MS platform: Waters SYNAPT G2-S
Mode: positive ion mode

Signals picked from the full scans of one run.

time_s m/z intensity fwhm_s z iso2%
34 103.009 2.0e3 86 - -
51 256.924 1.3e3 49 - -
56 354.861 1.2e3 18 - -
63 254.929 1.4e3 33 - -
68 103.006 1.5e3 12 - -
79 139.964 1.2e3 83 - -
81 239.150 3.0e3 6 - -
84 279.005 1.7e3 16 - -
84 336.963 1.4e3 31 - -
84 254.933 1.3e3 9 - -
86 202.006 2.1e3 18 - -
86 298.902 1.2e3 10 - -
87 109.959 1.3e3 123 - -
88 208.134 3.7e3 23 - -
88 215.050 1.3e3 11 - -
88 377.069 1.3e3 12 - -
88 259.025 1.3e3 19 - -
89 209.043 4.2e3 33 - -
89 217.105 2.6e3 7 - -
89 292.996 1.7e3 27 - -
90 268.979 6.6e3 44 1 -
90 311.093 6.3e3 17 1 43
90 181.135 5.0e3 18 - -
90 181.047 2.6e3 26 - -
90 250.145 1.5e3 34 - -
90 193.138 1.4e3 13 - -
90 237.014 1.3e3 16 - -
91 291.142 8.0e3 7 1 -
91 130.160 2.2e3 14 - -
91 299.002 1.9e3 7 - -
91 284.083 1.4e3 10 - -
92 286.990 8.3e3 42 1 -
92 192.139 2.4e3 20 - -
92 269.160 2.0e3 7 - -
92 307.112 2.0e3 11 - -
92 269.010 1.6e3 11 - -
92 223.146 1.4e3 11 - -
92 205.060 1.3e3 14 - -
92 317.001 1.3e3 11 - -
93 243.184 5.0e3 9 2 -
93 485.360 2.7e3 9 1 -
93 275.197 2.7e3 5 - -
93 152.108 1.9e3 26 - -
93 360.971 1.3e3 11 - -
93 412.042 1.3e3 10 - -
94 261.132 3.8e3 10 - -
94 163.037 3.2e3 31 - -
94 302.197 1.4e3 7 - -
94 325.012 1.2e3 6 - -
95 265.088 5.5e3 21 1 -
95 282.995 4.5e3 34 1 -
95 351.143 4.5e3 4 - -
95 404.952 2.6e3 25 - -
95 453.067 2.2e3 8 - -
95 233.056 2.0e3 35 - -
95 325.145 1.7e3 16 - -
95 221.169 1.6e3 10 - -
97 335.169 3.8e4 5 1 3
97 313.187 2.2e4 5 1 -
97 293.082 4.5e3 22 - -
97 149.954 3.0e3 170 - -
97 283.098 2.7e3 19 - -
97 253.156 1.4e3 17 - -
97 223.102 1.3e3 18 - -
98 283.176 1.8e4 6 1 -
98 305.158 1.2e4 5 - -
98 133.087 7.8e3 12 - -
98 231.973 4.1e3 34 1 -
98 321.132 3.1e3 7 - -
98 329.102 2.5e3 13 - -
98 151.951 1.9e3 113 - -
98 284.982 1.6e3 39 - -
98 307.106 1.5e3 5 - -
98 447.005 1.5e3 8 - -
98 334.054 1.4e3 8 - -
98 221.040 1.4e3 36 - -
98 201.103 1.2e3 12 - -
99 306.114 2.1e3 18 - -
99 346.962 2.0e3 24 - -
99 176.144 1.6e3 33 - -
99 323.089 1.5e3 14 - -
99 230.981 1.3e3 21 - -
100 357.213 7.8e4 6 1 -
100 379.195 5.8e4 6 - -
100 299.091 3.8e3 30 - -
100 301.005 3.7e3 24 - -
100 362.988 3.1e3 12 1 -
100 145.087 2.5e3 12 - -
100 195.122 1.7e3 11 - -
100 420.984 1.6e3 12 - -
100 167.020 1.4e3 21 - -
100 221.035 1.4e3 9 - -
100 134.998 1.4e3 17 - -
101 326.967 1.1e4 11 1 -
101 232.059 5.2e3 33 - -
101 153.004 4.2e3 14 - -
101 328.956 3.9e3 34 - -
101 156.082 3.6e3 19 - -
101 288.969 3.3e3 15 - -
101 358.993 3.2e3 13 1 -
101 184.113 1.9e3 20 - -
101 190.124 1.8e3 22 - -
101 321.077 1.8e3 21 - -
101 134.993 1.8e3 17 - -
101 480.944 1.7e3 11 - -
101 281.047 1.7e3 20 - -
101 234.055 1.6e3 32 - -
101 204.064 1.5e3 30 - -
101 418.965 1.4e3 23 - -
101 193.132 1.4e3 25 - -
101 237.110 1.2e3 31 - -
101 168.016 1.2e3 18 - -
101 427.973 1.2e3 7 - -
102 316.213 1.1e4 18 1 -
102 222.150 7.0e3 22 - -
102 239.023 6.6e3 14 1 -
102 206.995 3.6e3 15 - -
102 237.163 3.3e3 30 - -
102 297.020 2.4e3 6 - -
102 171.150 2.1e3 27 - -
102 264.160 2.0e3 18 - -
102 189.112 1.9e3 11 - -
102 253.104 1.9e3 12 - -
102 162.128 1.9e3 22 - -
102 309.076 1.8e3 13 - -
102 293.190 1.6e3 11 - -
102 243.016 1.4e3 9 - -
102 342.969 1.4e3 33 - -
103 327.202 3.6e4 6 1 3
103 418.266 3.2e4 4 - -
103 349.185 1.0e4 6 - -
103 344.229 7.2e3 5 - -
103 241.002 6.7e3 7 1 -
103 225.007 5.2e3 19 - -
103 365.158 4.0e3 7 - -
103 177.113 4.0e3 18 - -
103 402.966 3.6e3 17 - -
103 270.965 3.4e3 65 - -
103 257.034 2.7e3 13 - -
103 340.983 2.7e3 18 - -
103 192.033 1.8e3 28 - -
103 359.059 1.7e3 36 - -
103 253.998 1.5e3 26 - -
103 204.139 1.5e3 31 - -
103 374.988 1.5e3 13 - -
103 221.138 1.4e3 8 - -
103 272.187 1.4e3 23 - -
103 123.081 1.4e3 35 - -
103 252.160 1.3e3 21 - -
104 401.239 1.0e5 5 - -
104 423.221 5.2e4 5 - -
104 315.021 3.6e3 29 - -
104 212.971 2.9e3 23 - -
104 226.987 2.7e3 18 - -
104 234.150 2.2e3 40 - -
104 375.090 1.8e3 18 - -
104 342.276 1.8e3 18 - -
104 248.166 1.3e3 27 - -
104 211.992 1.3e3 19 - -
105 223.149 1.8e3 12 - -
105 405.100 1.4e3 13 - -
105 416.981 1.3e3 23 - -
105 256.086 1.2e3 46 - -
106 166.123 2.7e3 39 - -
106 386.303 2.2e3 15 - -
106 215.176 2.2e3 17 - -
106 194.118 2.1e3 51 - -
106 239.176 1.4e3 7 - -
106 267.172 1.3e3 20 - -
108 445.266 9.0e4 4 1 4
108 462.292 8.7e4 3 1 5
108 467.248 3.7e4 3 1 -
108 483.221 1.3e4 3 1 -
108 210.992 6.0e3 20 - -
108 288.975 2.4e3 21 - -
108 209.013 2.4e3 13 - -
108 300.200 1.8e3 27 - -
109 371.229 3.6e4 5 1 3
109 388.255 2.1e4 5 1 -
109 393.211 6.6e3 4 - -
109 242.104 3.5e3 74 - -
109 192.978 2.1e3 23 - -
109 252.019 2.0e3 18 - -
109 200.165 1.8e3 43 - -
109 153.949 1.5e3 107 - -
109 403.965 1.5e3 17 - -
109 206.067 1.4e3 63 - -
110 206.155 3.0e3 38 - -
110 119.028 2.4e3 20 - -
110 230.176 1.6e3 24 - -
110 280.192 1.5e3 23 - -
110 281.081 1.4e3 16 - -
110 312.109 1.4e3 17 - -
110 181.088 1.3e3 34 - -
111 164.144 1.1e4 40 1 -
111 221.115 6.0e3 56 - -
111 170.097 2.3e3 34 - -
111 385.208 2.1e3 4 - -
111 272.946 1.6e3 23 - -
111 264.197 1.3e3 34 - -
